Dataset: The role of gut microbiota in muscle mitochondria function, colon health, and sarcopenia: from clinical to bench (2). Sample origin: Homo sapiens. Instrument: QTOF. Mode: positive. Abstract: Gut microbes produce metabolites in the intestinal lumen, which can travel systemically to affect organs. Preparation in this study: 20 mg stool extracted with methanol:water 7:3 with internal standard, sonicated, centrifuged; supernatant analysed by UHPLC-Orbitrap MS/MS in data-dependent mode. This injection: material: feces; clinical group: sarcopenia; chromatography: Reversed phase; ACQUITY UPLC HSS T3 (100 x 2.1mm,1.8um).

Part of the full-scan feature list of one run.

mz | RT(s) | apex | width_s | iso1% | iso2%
355.2 | 360 | 8.0e2 | 4 | - | -
470.3 | 360 | 7.8e2 | 3 | - | -
318.2 | 360 | 6.4e2 | 29 | - | -
214.2 | 360 | 4.2e2 | 6 | - | -
383.2 | 360 | 2.9e2 | 12 | - | -
309.2 | 361 | 5.5e2 | 3 | - | -
484.2 | 361 | 4.0e2 | 2 | - | -
95.1 | 361 | 3.3e2 | 5 | - | -
416.4 | 361 | 1.0e3 | 4 | - | -
293.2 | 361 | 3.5e2 | 17 | - | -
225.2 | 361 | 3.2e2 | 10 | - | -
247.2 | 361 | 2.7e2 | 4 | - | -
298.3 | 362 | 6.8e2 | 3 | - | -
349.2 | 362 | 6.0e2 | 37 | - | -
159.0 | 362 | 5.3e2 | 8 | - | -
321.2 | 362 | 4.8e2 | 3 | - | -
81.0 | 362 | 4.1e2 | 8 | - | -
297.2 | 362 | 3.2e2 | 4 | - | -
207.1 | 362 | 3.1e2 | 13 | - | -
397.2 | 363 | 7.1e2 | 3 | - | -
316.2 | 363 | 4.3e2 | 2 | - | -
428.3 | 364 | 1.1e3 | 4 | 38 | -
263.0 | 365 | 7.4e2 | 81 | - | -
265.2 | 367 | 7.3e2 | 16 | - | -
81.1 | 367 | 3.4e2 | 7 | - | -
253.2 | 367 | 3.2e2 | 5 | - | -
100.0 | 367 | 3.1e2 | 6 | - | -
295.2 | 368 | 9.8e2 | 22 | - | -
339.0 | 368 | 7.0e2 | 54 | - | -
335.2 | 368 | 6.8e2 | 21 | - | -
293.2 | 368 | 3.5e2 | 20 | - | -
341.2 | 368 | 3.1e2 | 5 | - | -
597.4 | 368 | 2.7e2 | 4 | - | -
241.2 | 368 | 5.0e2 | 16 | - | -
95.1 | 369 | 3.2e2 | 5 | - | -
346.3 | 370 | 3.4e2 | 2 | - | -
383.2 | 370 | 3.0e2 | 3 | - | -
311.2 | 370 | 2.9e2 | 4 | - | -
430.3 | 370 | 1.2e3 | 8 | 31 | -
232.1 | 370 | 9.1e2 | 2 | - | -
347.1 | 370 | 6.1e2 | 3 | - | -
355.2 | 371 | 5.1e2 | 12 | - | -
298.3 | 372 | 4.7e2 | 3 | - | -
222.2 | 373 | 1.3e3 | 6 | - | -
287.1 | 373 | 4.9e2 | 4 | - | -
345.2 | 373 | 3.7e2 | 2 | - | -
385.1 | 374 | 6.6e2 | 4 | - | -
306.1 | 374 | 4.9e2 | 3 | - | -
145.1 | 374 | 5.5e2 | 7 | - | -
159.0 | 376 | 4.2e2 | 8 | - | -
323.2 | 376 | 7.8e2 | 7 | - | -
250.1 | 376 | 7.3e2 | 2 | - | -
293.2 | 376 | 4.6e2 | 10 | - | -
241.2 | 376 | 3.7e2 | 3 | - | -
107.1 | 378 | 3.0e2 | 5 | - | -
285.3 | 379 | 3.2e2 | 2 | - | -
207.2 | 380 | 2.5e2 | 4 | - | -
256.3 | 382 | 5.0e2 | 6 | - | -
293.2 | 382 | 4.7e2 | 2 | - | -
159.0 | 382 | 4.4e2 | 20 | - | -
416.4 | 383 | 3.7e2 | 2 | - | -
533.4 | 383 | 2.7e2 | 5 | - | -
100.0 | 384 | 2.7e2 | 4 | - | -
293.2 | 384 | 5.2e2 | 9 | - | -
267.2 | 385 | 2.8e2 | 3 | - | -
81.0 | 385 | 2.7e2 | 12 | - | -
406.4 | 386 | 1.1e3 | 4 | - | -
241.1 | 387 | 4.8e2 | 9 | - | -
267.2 | 387 | 3.5e2 | 11 | - | -
290.3 | 388 | 5.4e2 | 5 | - | -
211.2 | 388 | 3.2e2 | 4 | - | -
81.1 | 388 | 3.0e2 | 6 | - | -
249.1 | 388 | 2.9e2 | 5 | - | -
349.2 | 389 | 5.2e2 | 10 | - | -
367.2 | 389 | 3.0e2 | 9 | - | -
325.2 | 389 | 2.7e2 | 6 | - | -
589.3 | 390 | 8.2e2 | 5 | 47 | -
285.1 | 390 | 4.2e2 | 3 | - | -
613.3 | 390 | 3.0e2 | 2 | - | -
207.2 | 391 | 2.8e2 | 4 | - | -
295.2 | 392 | 1.0e3 | 10 | - | -
281.2 | 392 | 3.3e2 | 13 | - | -
263.2 | 393 | 5.5e2 | 41 | - | -
302.2 | 393 | 5.1e2 | 4 | - | -
241.1 | 393 | 5.0e2 | 30 | - | -
100.0 | 393 | 2.9e2 | 5 | - | -
293.2 | 394 | 8.5e2 | 13 | - | -
240.2 | 395 | 5.6e2 | 2 | - | -
365.3 | 395 | 4.3e2 | 2 | - | -
486.3 | 396 | 8.0e2 | 3 | - | -
443.3 | 396 | 5.8e2 | 3 | - | -
484.2 | 396 | 4.6e2 | 2 | - | -
502.3 | 396 | 3.5e2 | 2 | - | -
412.3 | 396 | 6.0e2 | 4 | - | -
130.2 | 396 | 4.5e2 | 76 | - | -
266.2 | 397 | 4.8e2 | 8 | - | -
193.2 | 398 | 7.6e2 | 8 | - | -
175.1 | 398 | 6.9e2 | 8 | - | -
211.2 | 398 | 6.7e2 | 10 | - | -
109.1 | 398 | 4.6e2 | 12 | - | -
